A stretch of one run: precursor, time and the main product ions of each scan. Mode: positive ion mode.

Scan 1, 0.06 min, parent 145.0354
peak_mz: 84.9599, 97.0077, 104.0087, 121.9665, 122.0194, 126.9556
height: 14, 5, 6, 10, 100, 4

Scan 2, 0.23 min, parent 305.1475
peak_mz: 84.0808, 106.9510, 120.9666, 122.9245, 129.1022, 142.9480, 151.9510, 153.9494, 164.0082, 169.9858, 185.9602, 236.8321, 279.9828, 294.0141
height: 9, 4, 6, 100, 5, 7, 19, 26, 9, 7, 6, 5, 36, 5

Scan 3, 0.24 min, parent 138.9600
peak_mz: 74.0968, 114.0892
height: 100, 11

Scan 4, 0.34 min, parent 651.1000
peak_mz: 112.0507, 152.0569, 162.0666, 176.9952, 178.0611, 288.0383, 306.0487, 500.0491
height: 100, 11, 12, 9, 5, 34, 22, 10

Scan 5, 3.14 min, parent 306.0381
peak_mz: 62.9823, 78.9588, 102.9340, 116.9924, 134.9854, 306.0379
height: 11, 2, 2, 28, 3, 100

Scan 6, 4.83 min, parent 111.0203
peak_mz: 70.9421, 77.9991, 78.9991, 87.0042, 88.0044, 88.9525, 89.0021, 97.0096, 98.0073
height: 17, 7, 4, 27, 100, 5, 25, 30, 9

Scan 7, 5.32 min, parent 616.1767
peak_mz: 498.1493, 499.1502, 557.1637, 558.1649, 616.1771
height: 16, 3, 53, 11, 100

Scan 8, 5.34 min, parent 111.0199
peak_mz: 70.9422, 77.9991, 78.9991, 87.0042, 88.0044, 89.0021, 97.0097, 98.0073
height: 10, 6, 5, 24, 100, 23, 34, 7

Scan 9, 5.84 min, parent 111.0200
peak_mz: 70.9422, 78.9991, 87.0042, 88.0044, 89.0021, 97.0096, 98.0073
height: 4, 4, 13, 100, 24, 31, 6

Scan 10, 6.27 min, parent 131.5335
peak_mz: 57.9353, 71.9296, 72.9375, 78.9992, 87.0041, 88.0044, 89.0021, 89.9400, 90.9478, 97.0097, 98.0073, 107.9505, 113.9638, 115.9642, 116.9722, 125.9612
height: 4, 19, 18, 5, 6, 100, 23, 25, 6, 32, 9, 21, 9, 20, 8, 16

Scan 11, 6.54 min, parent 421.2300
peak_mz: 146.9820, 168.1295, 203.0455, 211.9780, 221.0568, 221.0738, 226.2558, 298.0415, 321.1444, 421.2329
height: 45, 2, 4, 2, 16, 2, 2, 2, 34, 100

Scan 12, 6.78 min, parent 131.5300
peak_mz: 57.9353, 71.9297, 72.9375, 78.9991, 88.0044, 89.0021, 89.9400, 97.0097, 98.0073, 107.9506, 113.9638, 115.9642, 116.9721, 117.9597, 125.9611
height: 5, 12, 10, 5, 100, 23, 15, 34, 6, 12, 5, 18, 10, 4, 10

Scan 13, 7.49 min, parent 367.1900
peak_mz: 116.9721, 116.9848, 131.0001, 145.0160, 158.9951, 167.0368, 170.9951, 173.0115, 174.9902, 177.0060, 181.0520, 187.0273, 189.0063, 199.0265, 203.0211, 285.1365, 303.1464, 321.1575
height: 39, 22, 23, 17, 32, 11, 11, 53, 52, 27, 10, 8, 42, 19, 8, 17, 100, 38

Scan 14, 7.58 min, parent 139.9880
peak_mz: 57.9353, 74.0967, 98.9614, 116.9720, 139.9880
height: 16, 6, 10, 100, 5

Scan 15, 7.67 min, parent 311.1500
peak_mz: 57.0704, 131.0004, 140.9844, 143.0003, 153.0207, 157.0163, 167.0368, 170.9948, 171.0311, 174.9902, 181.0516, 185.0107, 189.0056, 195.0687, 199.0263, 203.0214, 217.0378, 309.1356
height: 6, 31, 5, 22, 13, 18, 15, 28, 6, 55, 8, 41, 100, 7, 30, 36, 5, 6

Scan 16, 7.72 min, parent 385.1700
peak_mz: 130.9998, 140.9847, 143.0004, 166.9998, 170.9950, 174.9906, 177.0209, 182.9954, 185.0106, 186.9895, 189.0057, 191.0007, 203.0211, 209.0104, 211.0273, 215.0210, 223.0272, 385.1681
height: 15, 37, 20, 13, 28, 39, 16, 14, 21, 14, 100, 21, 17, 23, 20, 15, 17, 97

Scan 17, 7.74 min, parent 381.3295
peak_mz: 59.9450, 61.8863, 61.9727, 77.0061, 129.0479, 145.0429, 153.8584, 263.7219, 300.8929, 363.3177, 365.2988, 381.3301
height: 2, 2, 2, 2, 25, 29, 2, 2, 2, 4, 2, 100

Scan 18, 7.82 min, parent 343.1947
peak_mz: 56.9653, 68.9691, 97.8974, 140.1747, 343.1948
height: 11, 2, 2, 2, 100

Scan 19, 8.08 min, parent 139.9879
peak_mz: 57.9353, 74.0967, 98.9614, 116.9720, 139.9880
height: 16, 6, 10, 100, 5

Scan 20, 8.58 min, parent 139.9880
peak_mz: 57.9353, 74.0968, 98.9614, 116.9720, 139.9881
height: 17, 6, 10, 100, 5

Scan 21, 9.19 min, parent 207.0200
peak_mz: 115.9642, 116.9718, 133.9747, 156.9911, 165.1136, 165.9912, 184.0018
height: 100, 4, 21, 5, 6, 8, 11

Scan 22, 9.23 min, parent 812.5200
peak_mz: 86.0965, 146.9820, 167.9798, 184.0735, 185.0771, 207.9980
height: 15, 8, 11, 100, 11, 4

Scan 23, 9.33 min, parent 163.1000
peak_mz: 72.9376, 82.0652, 90.9476, 105.0337, 113.9638, 122.0712, 131.9740, 163.0979
height: 12, 2, 4, 11, 58, 12, 16, 100

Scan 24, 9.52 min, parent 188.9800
peak_mz: 148.0880
height: 100

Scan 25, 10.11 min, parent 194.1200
peak_mz: 58.0008, 58.0656, 87.9774, 135.0441, 194.1175
height: 3, 19, 4, 49, 100

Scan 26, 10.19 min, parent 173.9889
peak_mz: 87.9771, 91.0155, 101.9107, 118.9678, 119.1091, 132.0809
height: 22, 22, 23, 27, 23, 100

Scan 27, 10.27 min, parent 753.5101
peak_mz: 59.0087, 60.8934, 75.0862, 87.9773, 173.9887, 174.9567, 215.9995, 291.2018, 332.3098, 470.2100, 560.5058, 573.8936
height: 5, 5, 6, 44, 100, 8, 71, 7, 9, 7, 10, 7

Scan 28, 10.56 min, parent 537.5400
peak_mz: 54.9638, 77.0365, 149.1457, 281.2946, 282.2788, 299.3058
height: 4, 6, 5, 26, 100, 11

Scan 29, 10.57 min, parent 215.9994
peak_mz: 52.9607, 72.0925, 87.9770, 168.0563, 173.9892
height: 4, 5, 100, 6, 43

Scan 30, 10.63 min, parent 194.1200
peak_mz: 58.0656, 87.9772, 135.0442, 188.0800, 194.1168
height: 14, 27, 64, 7, 100

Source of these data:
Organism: Mus musculus
Instrument: Q Exactive
Preparation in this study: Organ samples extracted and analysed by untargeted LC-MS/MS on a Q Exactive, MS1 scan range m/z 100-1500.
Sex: female
Dataset: ABX 3D Mouse Plates 22-28
